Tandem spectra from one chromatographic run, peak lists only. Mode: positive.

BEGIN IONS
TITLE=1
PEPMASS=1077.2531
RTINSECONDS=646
83.0563 2
87.0441 3
447.2976 3
505.3367 3
737.4969 2
795.5314 2
911.6353 3
912.6420 3
969.6818 3
1047.7267 3
1048.7412 4
1052.7299 5
1053.2250 3
1053.7277 3
1073.2518 8
1073.7560 8
1074.2682 6
1074.6833 3
1074.7742 17
1075.2546 4
1075.7350 45
1077.2482 100
END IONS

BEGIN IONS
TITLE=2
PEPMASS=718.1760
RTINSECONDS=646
87.0432 24
117.0899 33
157.1196 19
175.1315 19
203.1268 18
215.1483 19
233.1769 32
283.2655 44
331.2231 19
337.1090 23
389.2523 19
438.2891 25
447.2941 25
496.3351 31
505.3311 20
563.3859 18
583.4001 21
679.4543 20
715.4830 100
715.8097 73
716.1573 68
716.4869 38
END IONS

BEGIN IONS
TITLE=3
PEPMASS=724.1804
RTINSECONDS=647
87.0442 29
99.0801 35
117.0902 40
186.1232 22
215.1479 16
267.1780 28
273.1870 25
283.2569 20
305.8690 32
306.2084 17
363.9200 18
389.2554 25
438.2885 23
447.2907 26
467.3110 32
496.3325 34
563.3721 19
621.4185 26
679.4544 19
685.4377 55
718.5073 19
724.1741 100
END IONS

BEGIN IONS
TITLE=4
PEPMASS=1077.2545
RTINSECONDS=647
87.0440 5
117.0899 2
505.3476 2
563.3817 3
621.4166 2
725.5118 2
737.4998 2
795.5476 3
853.5731 4
970.6809 3
1049.2244 2
1052.7041 5
1073.2432 5
1073.5862 2
1073.7655 6
1074.2637 10
1074.6704 2
1074.7706 13
1075.2847 8
1075.6155 3
1075.7323 38
1077.2502 100
END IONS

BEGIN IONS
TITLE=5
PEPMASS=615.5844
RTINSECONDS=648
90.9750 1
113.1230 1
145.0863 1
206.1443 1
226.9514 3
227.9613 2
233.1822 2
337.1117 1
447.1285 1
460.6637 1
479.7005 1
481.2605 1
573.3580 1
574.9562 1
611.0380 1
611.8960 2
612.4064 7
612.9018 4
613.3398 1
613.4021 2
614.0309 1
615.5812 100
END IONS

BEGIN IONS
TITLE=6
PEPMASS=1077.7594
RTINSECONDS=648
87.0442 6
101.0991 3
175.1354 4
203.1292 3
389.2635 3
737.5051 3
738.5278 3
795.5415 3
853.5875 4
970.6970 3
1047.7130 2
1053.7306 3
1073.2416 3
1073.7454 3
1074.1885 5
1074.2786 16
1074.7876 12
1075.2822 11
1075.7301 38
1076.1364 3
1076.2307 53
1077.7549 100
END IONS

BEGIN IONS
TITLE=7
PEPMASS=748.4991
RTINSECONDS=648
157.1234 7
226.9498 7
309.2774 16
310.2078 7
337.1123 8
349.1946 9
437.2966 7
704.9683 8
724.8141 10
725.1632 10
725.4982 68
725.8358 100
726.1667 43
726.5081 43
726.8395 9
744.5497 11
744.8475 13
745.1666 25
745.5189 10
746.6019 10
746.7562 21
748.5004 15
END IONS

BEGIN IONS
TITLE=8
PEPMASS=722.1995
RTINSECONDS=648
87.0442 74
99.0813 62
117.0927 100
157.1047 54
175.1346 63
186.1248 65
247.8283 57
267.1794 60
305.8728 83
325.2208 54
389.2601 50
438.2901 72
447.2991 80
467.3098 74
496.3361 50
505.3357 51
525.8516 57
621.4211 71
679.4649 63
685.4418 57
719.4979 57
720.6403 75
END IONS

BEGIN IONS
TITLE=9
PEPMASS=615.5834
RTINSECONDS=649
87.0740 1
175.1131 2
203.1228 1
213.1306 2
219.0536 1
337.0969 1
338.1289 1
366.1367 1
381.2529 1
464.8238 2
466.9980 1
573.3758 3
597.4767 1
611.8907 2
612.3409 1
612.4000 4
612.8950 2
613.2575 2
613.3482 4
613.4244 3
613.5478 1
615.5815 100
END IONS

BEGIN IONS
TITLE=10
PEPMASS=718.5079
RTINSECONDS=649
87.0455 72
117.0899 64
175.1349 100
186.1232 67
247.8299 100
273.1894 55
305.8777 56
313.1966 66
337.1030 82
389.2517 65
409.2697 96
438.2943 89
447.2982 84
467.3107 84
496.3332 66
505.3295 63
525.3503 59
563.3767 60
621.4170 76
679.4493 67
715.8235 71
716.1619 58
END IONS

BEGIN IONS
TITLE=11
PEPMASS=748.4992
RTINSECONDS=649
200.9564 6
226.9531 6
309.2782 17
380.2523 6
677.5931 9
678.5860 8
725.1859 6
725.4128 7
725.5038 84
725.7241 6
725.8322 100
726.1697 63
726.5053 25
726.8340 21
744.4949 9
744.8404 16
745.1600 16
745.5106 15
745.5767 10
746.5790 9
746.6603 16
746.7533 9
END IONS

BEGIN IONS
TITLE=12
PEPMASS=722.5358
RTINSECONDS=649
87.0441 58
117.0917 48
175.1335 56
186.1234 58
215.1469 47
233.1727 44
247.8295 44
267.1757 52
325.2185 65
389.2548 45
409.2656 47
438.2897 48
447.2959 100
467.3065 60
496.3339 49
496.8356 52
505.3335 60
525.3549 54
563.3773 64
621.4242 75
679.4642 52
685.4342 54
END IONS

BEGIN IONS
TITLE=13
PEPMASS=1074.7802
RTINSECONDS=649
87.0438 28
99.0802 26
101.0956 24
115.0739 16
117.0913 20
175.1300 13
203.1239 12
429.2883 19
505.3488 13
563.3837 18
621.4235 24
679.4691 13
737.4952 23
738.5119 13
795.5546 26
853.5806 24
911.6376 25
969.6747 18
971.6584 13
1071.7900 17
1073.2433 17
1074.7788 100
END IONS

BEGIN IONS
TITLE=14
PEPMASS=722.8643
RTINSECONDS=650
99.0798 64
101.0967 49
117.0917 100
175.1346 54
247.8302 44
267.1764 47
305.8735 51
325.2195 42
344.9012 44
389.2528 71
438.2885 58
447.2956 92
467.3060 70
496.3320 75
505.3358 69
525.3483 55
554.3745 47
563.3752 56
621.4148 84
679.4578 92
680.4688 42
685.4402 55
END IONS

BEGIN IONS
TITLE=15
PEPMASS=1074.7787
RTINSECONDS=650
81.0341 15
87.0455 24
99.0796 19
101.0942 12
117.0911 13
157.1021 13
206.1388 23
331.2142 14
505.3327 13
563.3742 20
621.4140 19
679.4612 41
737.4700 18
795.5500 19
796.5323 19
853.5948 22
911.6200 26
969.6745 16
1071.7424 22
1072.3096 12
1073.2451 17
1074.7758 100
END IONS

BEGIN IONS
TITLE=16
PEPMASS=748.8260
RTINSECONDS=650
309.2730 10
365.1436 8
389.2498 6
677.5829 6
701.4877 7
724.8372 14
725.1476 11
725.4946 100
725.7435 6
725.8344 92
726.1691 58
726.4979 41
726.8295 12
727.1270 7
744.4858 6
745.1677 14
745.4181 6
745.5156 12
745.5931 12
746.5776 6
746.7611 13
747.2621 6
END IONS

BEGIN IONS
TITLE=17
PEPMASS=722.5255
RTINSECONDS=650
99.0803 66
117.0910 100
175.1325 55
247.8282 64
273.1864 55
305.8705 56
325.2156 65
331.2103 55
363.9138 55
389.2479 85
409.2686 58
438.2872 70
447.2913 73
467.3062 83
467.8157 55
496.3327 71
496.8277 71
505.3352 68
554.3708 54
621.4169 74
679.4675 85
718.1749 54
END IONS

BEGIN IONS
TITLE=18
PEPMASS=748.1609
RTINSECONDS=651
353.9518 6
447.2905 8
677.5553 8
679.4517 7
680.4291 6
724.8248 6
725.4161 8
725.4999 96
725.8271 100
726.1625 45
726.4935 28
726.8307 18
743.9468 6
744.1599 18
744.4942 25
744.8331 39
745.1664 19
745.4351 8
745.5021 22
745.5742 13
746.4995 6
746.6514 10
END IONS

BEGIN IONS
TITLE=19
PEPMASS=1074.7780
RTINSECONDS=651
117.0891 10
157.1008 11
157.1172 10
389.2422 11
447.2910 11
563.3756 15
621.4172 13
679.4537 16
737.5089 18
738.5012 16
795.5449 14
796.5468 13
853.5900 10
854.5853 11
911.6126 13
912.6373 13
969.6665 12
1065.7756 12
1069.8160 13
1071.8033 11
1072.2811 21
1074.7709 100
END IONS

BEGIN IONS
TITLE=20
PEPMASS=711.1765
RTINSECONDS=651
81.0309 12
108.0844 14
157.1197 21
186.1339 12
195.1481 11
195.8013 17
215.1465 13
224.1682 15
291.2158 16
315.9015 13
337.1159 12
365.1381 92
366.1391 55
367.1370 14
505.3391 18
707.1494 12
707.4804 13
707.5764 100
708.4877 13
708.5811 91
709.4864 28
709.5469 15
END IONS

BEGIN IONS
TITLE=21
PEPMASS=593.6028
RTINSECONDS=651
309.3274 18
310.3098 100
311.3152 23
327.3337 8
328.3380 6
553.5496 4
590.3672 5
590.3874 6
590.4150 6
593.6000 86
END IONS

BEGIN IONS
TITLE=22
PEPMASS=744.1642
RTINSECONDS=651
87.0441 19
157.1131 9
354.2210 8
515.8649 7
676.5697 11
677.9926 8
725.1658 8
725.5004 100
725.8364 83
726.1617 48
726.2492 7
726.4742 8
726.8244 7
727.1674 9
740.5567 12
740.5948 13
741.1758 7
741.4478 10
741.5579 14
741.8475 7
742.5134 27
744.1625 94
END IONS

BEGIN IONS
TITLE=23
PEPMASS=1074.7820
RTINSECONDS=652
87.0450 16
99.0796 15
117.0903 16
177.1208 12
233.1678 11
505.3311 10
563.3796 19
621.4249 19
622.4178 12
679.4561 18
737.5061 30
795.5374 20
853.5818 14
854.5843 17
911.6406 26
912.6268 17
969.6776 19
1027.7084 11
1070.4634 11
1072.2891 24
1073.2324 11
1074.7719 100
END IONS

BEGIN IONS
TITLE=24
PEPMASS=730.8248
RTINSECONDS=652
81.0367 7
117.0914 6
306.6833 5
655.9147 5
686.4362 17
687.4410 5
705.4708 5
706.8254 6
726.1538 6
726.5031 27
726.8330 100
727.1707 46
727.2910 6
727.4788 55
727.5952 9
727.9775 45
728.4072 7
728.4916 30
728.5847 5
728.9992 14
729.1765 7
730.8188 31
END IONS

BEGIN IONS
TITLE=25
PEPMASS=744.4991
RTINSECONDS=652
81.0325 13
87.0441 15
226.9523 8
229.1447 8
258.1672 8
273.1715 8
429.2807 8
447.2913 9
609.4805 8
676.5710 8
724.8162 12
725.5002 81
725.8339 100
725.9187 9
726.1661 73
726.4956 27
726.8455 15
741.4900 8
742.0005 12
742.5231 28
742.8416 11
744.5016 92
END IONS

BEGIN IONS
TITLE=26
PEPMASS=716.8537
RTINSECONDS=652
81.0320 45
99.0804 32
101.0947 32
117.0921 100
175.1338 44
215.1455 37
233.1795 34
247.8325 42
267.1765 48
342.2249 32
344.9011 29
389.2474 32
409.2709 41
438.2860 59
467.3074 53
496.3335 45
505.3346 50
525.3453 38
525.8545 28
563.3772 25
621.4190 36
679.4583 31
END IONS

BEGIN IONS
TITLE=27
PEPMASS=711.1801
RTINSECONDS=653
101.0946 11
108.0863 13
117.0887 21
137.1066 16
157.1224 18
166.1284 11
175.1350 11
233.1719 13
244.1723 9
253.8370 13
365.0750 9
365.1353 100
366.1414 32
367.1400 12
447.2918 14
563.3685 9
621.4082 12
707.4885 17
707.5830 100
708.5814 58
709.4926 14
709.5833 28
END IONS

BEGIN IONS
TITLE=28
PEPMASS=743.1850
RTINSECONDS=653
87.0425 21
101.0946 11
117.0906 27
175.1369 20
255.1654 12
309.2789 12
343.2173 11
441.3130 12
609.4749 13
676.5821 24
725.5032 76
725.7768 20
725.8303 100
726.1817 36
739.5729 14
739.6216 16
740.1645 17
740.4825 12
740.6116 21
741.1681 12
741.4638 18
741.5661 27
END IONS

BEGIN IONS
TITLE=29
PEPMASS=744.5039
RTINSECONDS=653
87.0432 7
99.0812 6
233.1724 6
309.2774 5
337.1014 5
345.2290 5
676.5854 7
724.8816 5
725.4993 83
725.8329 100
726.1714 54
726.5025 28
726.8411 8
740.8478 5
741.4986 6
741.5554 10
741.6039 7
741.9968 6
742.4728 5
742.5158 14
742.8499 34
744.4972 60
END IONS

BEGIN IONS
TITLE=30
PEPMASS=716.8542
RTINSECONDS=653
99.0795 65
101.0964 59
117.0897 72
175.1337 57
186.1293 44
244.1676 51
247.8296 84
267.1786 59
380.2425 60
389.2554 68
409.2682 58
438.2891 100
447.2967 74
467.3064 92
467.8156 44
496.3325 79
505.3368 55
554.3734 66
563.3723 60
583.3928 49
621.4172 47
679.4577 51
END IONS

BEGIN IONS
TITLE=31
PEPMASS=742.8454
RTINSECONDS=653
87.0447 79
175.1355 22
177.1086 16
215.1629 18
233.1758 31
257.1584 17
345.2136 22
362.9257 17
398.9438 17
445.9591 17
447.2795 20
533.3212 17
616.5049 17
683.4512 17
725.4955 92
725.8386 34
726.1677 44
739.2390 18
739.5154 36
739.5647 23
740.5939 18
742.8495 100
END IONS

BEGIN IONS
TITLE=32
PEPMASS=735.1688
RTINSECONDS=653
81.0313 18
87.0445 60
229.1424 17
233.1701 17
235.1757 17
247.1635 30
313.1992 16
329.1966 18
331.0182 16
337.1063 19
371.2403 21
379.2390 22
561.3488 17
689.4426 16
691.4667 19
731.1577 47
731.4850 38
731.8386 26
732.0914 17
733.1686 17
733.5032 86
735.1699 100
END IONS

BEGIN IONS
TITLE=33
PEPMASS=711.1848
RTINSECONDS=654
87.0423 17
99.0809 16
101.0977 21
108.0858 27
115.0737 25
117.0898 21
166.1309 15
215.1501 21
226.9498 20
365.1358 100
366.1401 54
389.2316 15
505.3291 21
545.3652 14
563.3842 18
643.4568 19
686.7988 15
707.5775 43
708.4973 17
708.5740 93
709.4841 18
709.5889 16
END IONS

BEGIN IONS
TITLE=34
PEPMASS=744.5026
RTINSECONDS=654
87.0448 20
99.0770 4
226.9502 4
258.1648 4
309.2809 5
676.5965 5
725.3898 4
725.5012 64
725.8365 79
725.9286 3
726.1694 44
726.5058 21
740.8672 3
741.1856 6
741.4768 6
741.5690 4
742.5129 21
742.8491 25
744.5042 100
END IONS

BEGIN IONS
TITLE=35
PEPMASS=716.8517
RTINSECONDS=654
99.0805 59
117.0917 100
175.1318 45
186.1255 57
233.1740 58
244.1657 44
247.8289 53
267.1797 65
273.1829 39
305.8712 51
313.1966 37
325.2194 42
380.2476 53
389.2524 56
409.2690 62
438.2898 75
447.2949 78
467.3137 61
496.3318 58
505.3394 41
525.3511 50
563.3725 39
END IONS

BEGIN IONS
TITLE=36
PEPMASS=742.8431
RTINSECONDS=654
87.0452 27
229.1499 24
235.1273 15
258.1669 26
309.2798 37
317.2132 18
365.1306 19
371.1552 15
466.8037 15
523.3873 15
610.4965 16
654.9612 15
677.4514 16
725.4952 84
725.8393 100
726.1732 49
726.8417 18
739.0140 18
739.4883 28
740.5095 16
741.1763 20
742.8475 75
END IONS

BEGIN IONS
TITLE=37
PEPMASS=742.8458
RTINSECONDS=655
81.0299 13
87.0448 39
117.0905 45
200.1164 13
226.9514 14
258.1650 20
271.1676 14
287.1826 13
327.2339 14
337.1040 18
343.2505 16
467.3216 14
677.4526 14
725.4959 100
725.8312 66
726.5069 15
739.5078 43
739.5819 16
740.4963 14
740.8546 14
741.1948 22
742.8405 62
END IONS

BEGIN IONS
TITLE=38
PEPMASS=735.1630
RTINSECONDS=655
87.0436 17
200.1162 12
233.1715 8
253.1519 8
308.0546 8
330.8586 9
365.1364 8
437.7802 10
447.2961 8
533.3358 8
605.0375 8
661.4427 9
698.4512 11
719.4930 8
720.5037 11
730.8280 8
731.1714 18
731.4944 8
732.4955 13
733.1777 10
733.5180 35
735.1652 100
END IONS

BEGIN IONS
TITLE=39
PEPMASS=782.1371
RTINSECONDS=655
87.0441 20
203.1264 11
229.1439 9
233.0773 16
643.4749 9
671.3560 8
723.5969 8
725.5005 78
725.8353 100
726.1650 52
726.5110 32
726.8565 10
756.1843 8
778.0388 12
778.4855 8
778.8369 8
779.0391 15
779.1175 8
779.3806 10
779.5170 41
780.4733 8
780.5204 28
END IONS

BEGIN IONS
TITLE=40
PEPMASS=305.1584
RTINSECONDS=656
80.9487 3
90.9769 6
91.0509 4
113.0599 3
206.9931 5
207.0963 3
212.2398 2
287.0576 3
300.3448 3
303.1378 7
305.1597 100
END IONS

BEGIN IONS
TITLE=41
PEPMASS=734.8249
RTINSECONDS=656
81.0312 13
87.0439 12
99.0796 13
117.0923 10
139.0730 10
226.9500 10
233.1768 9
295.8544 11
316.2072 8
380.2469 9
421.2471 9
437.7759 9
661.4554 9
670.9561 9
727.5241 13
730.8188 9
731.0734 14
731.1536 35
731.5018 30
731.8242 15
733.1849 9
734.8278 100
END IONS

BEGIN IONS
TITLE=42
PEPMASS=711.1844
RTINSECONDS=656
101.0947 20
108.0844 22
117.0901 43
137.1070 24
157.1210 22
166.1311 16
175.1310 23
186.1245 25
233.1750 33
273.1917 14
313.1997 14
337.0996 18
365.1368 100
366.1396 41
563.3740 15
643.4724 14
679.4694 29
707.4724 16
707.5745 49
708.5815 51
709.4814 19
709.5912 15
END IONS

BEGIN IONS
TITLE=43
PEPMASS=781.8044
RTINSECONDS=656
81.0320 5
87.0451 15
355.2828 6
497.3504 9
609.3954 6
679.4667 5
699.4720 7
720.6008 5
725.5032 67
725.5860 6
725.8323 100
726.1777 45
726.4955 21
726.8307 9
727.1833 6
773.0657 6
778.1909 8
778.5099 15
778.8720 8
779.4405 8
779.5218 37
780.0494 9
END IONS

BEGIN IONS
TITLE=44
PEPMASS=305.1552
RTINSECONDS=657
90.9758 8
170.0154 3
288.1669 3
303.1065 2
303.1423 4
305.1573 100
END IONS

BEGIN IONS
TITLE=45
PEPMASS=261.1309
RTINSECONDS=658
82.9407 2
90.9784 14
156.9449 2
189.0901 3
193.0118 2
259.1196 2
259.2900 2
261.1300 100
END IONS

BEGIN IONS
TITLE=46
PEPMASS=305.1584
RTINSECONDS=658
80.0491 3
90.9709 4
91.0535 9
147.0520 5
175.0460 7
198.9706 2
212.2394 2
237.0336 4
238.9063 3
260.1396 4
303.1396 7
305.1556 100
END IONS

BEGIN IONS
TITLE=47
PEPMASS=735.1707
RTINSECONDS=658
87.0432 9
101.0974 6
157.1020 7
158.9679 7
175.1329 7
226.9542 6
233.1704 7
258.1614 7
389.2330 6
408.7613 6
466.2951 6
505.7964 7
516.3386 6
612.4010 6
621.4208 9
647.3951 6
731.1520 7
731.4513 9
731.4982 8
733.5057 13
733.6395 6
735.1646 100
END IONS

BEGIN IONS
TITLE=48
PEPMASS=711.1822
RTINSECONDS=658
81.0312 17
87.0436 19
99.0812 22
115.0738 18
117.0923 38
137.1093 18
166.1273 30
175.1321 41
253.8329 15
273.1993 22
337.1042 25
365.1356 100
366.1389 57
367.1479 15
389.2525 15
427.3047 14
563.3797 26
564.3790 18
679.4719 25
707.4570 16
707.5627 36
708.5839 49
END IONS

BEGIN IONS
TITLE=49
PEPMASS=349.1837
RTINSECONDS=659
80.9470 5
104.0070 5
107.0116 9
118.9697 6
121.1004 4
162.8410 4
184.9786 4
222.1625 4
268.9989 5
277.1408 4
280.2008 7
281.0017 4
285.0652 6
307.0359 5
308.2554 4
347.1779 8
347.2112 7
349.1843 100
END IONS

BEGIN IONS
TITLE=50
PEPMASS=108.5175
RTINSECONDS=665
77.0024 19
87.0026 98
88.0053 37
89.9720 26
90.9006 19
96.0097 81
97.0098 88
98.0161 100
98.9530 15
106.0155 51
106.1377 12
END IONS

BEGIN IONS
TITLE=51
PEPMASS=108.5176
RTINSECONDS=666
77.9952 6
86.0060 35
87.0046 100
88.0068 5
95.0102 26
95.0314 5
96.0096 68
97.0108 13
97.9542 5
98.0140 12
99.0126 5
99.9486 12
100.0070 7
END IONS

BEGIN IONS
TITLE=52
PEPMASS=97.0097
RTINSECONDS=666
86.0073 11
87.0046 100
87.9463 9
88.0033 18
88.9600 12
90.9477 6
93.9555 8
95.0095 8
97.0091 86
END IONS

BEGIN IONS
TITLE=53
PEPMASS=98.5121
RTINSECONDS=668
77.9987 4
87.0041 100
88.0043 17
90.9489 14
95.0126 10
96.0093 92
97.0094 33
END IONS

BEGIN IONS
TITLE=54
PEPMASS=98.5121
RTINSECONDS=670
77.9989 7
87.0047 100
88.0031 6
90.9485 6
95.0134 6
96.0092 87
97.0103 14
END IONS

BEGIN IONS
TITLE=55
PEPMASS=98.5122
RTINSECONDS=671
77.9986 11
86.9817 4
87.0038 100
88.0059 7
95.0108 5
96.0093 93
97.0083 9
END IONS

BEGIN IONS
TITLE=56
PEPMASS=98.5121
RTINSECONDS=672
86.0067 9
87.0046 67
95.0108 9
96.0092 100
97.0091 21
END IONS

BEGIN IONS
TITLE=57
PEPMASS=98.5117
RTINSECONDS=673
78.0040 5
80.9716 4
87.0048 85
88.0051 6
90.9464 5
95.0112 5
96.0093 100
97.0094 5
END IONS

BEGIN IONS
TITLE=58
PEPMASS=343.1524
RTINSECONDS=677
105.0341 26
163.0758 100
164.0772 10
164.0960 5
265.0193 5
287.8718 5
END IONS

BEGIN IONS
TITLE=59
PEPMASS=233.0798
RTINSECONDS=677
84.9501 7
95.0496 16
105.0331 22
149.9378 11
162.8988 14
167.9356 11
170.9162 14
180.9123 13
188.9259 18
191.9417 7
192.9742 7
193.9283 35
200.9371 9
201.8880 9
209.0652 7
209.9433 25
209.9782 9
210.9349 8
211.9407 84
218.0737 11
221.0706 8
233.0788 100
END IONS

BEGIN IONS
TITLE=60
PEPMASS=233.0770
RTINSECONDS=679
105.0322 25
113.9589 5
131.0729 5
153.9875 5
156.9794 5
158.9952 4
160.9929 5
168.9189 6
170.9144 16
180.0138 5
182.9117 5
188.9234 31
193.9326 18
201.9419 5
204.0255 6
209.0669 12
210.9252 18
211.9438 39
215.0222 5
229.9518 19
230.9710 5
233.0781 100
END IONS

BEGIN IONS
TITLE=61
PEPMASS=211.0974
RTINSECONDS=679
105.0328 22
149.0590 100
150.0598 5
170.9139 8
188.9219 12
193.9250 7
207.0316 4
END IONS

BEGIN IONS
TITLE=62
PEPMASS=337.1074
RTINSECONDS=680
98.9843 4
105.0386 2
116.9715 2
211.0438 2
237.8583 2
249.8698 2
250.8806 7
252.8782 2
257.8730 2
267.8827 2
268.8850 4
270.9406 2
286.8845 2
292.8504 2
294.8276 2
309.9293 2
311.0601 2
312.8375 5
314.8487 2
314.8741 2
330.8457 20
337.1045 100
END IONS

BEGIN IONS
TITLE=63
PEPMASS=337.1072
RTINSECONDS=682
98.9827 6
101.0629 2
105.0343 3
106.0427 2
219.1429 2
232.8833 3
247.8989 2
252.9310 2
267.8882 2
268.8983 4
278.8953 2
279.8765 2
311.0561 4
312.8373 7
314.1475 2
314.8755 3
323.8547 2
327.7904 2
330.8458 13
331.8454 3
335.2118 2
337.1035 100
END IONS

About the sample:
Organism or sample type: Homo sapiens
Mass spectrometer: maXis
Material: feces
Data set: Danone fermentation study
Keywords: fecal, fermentation, fermented foods
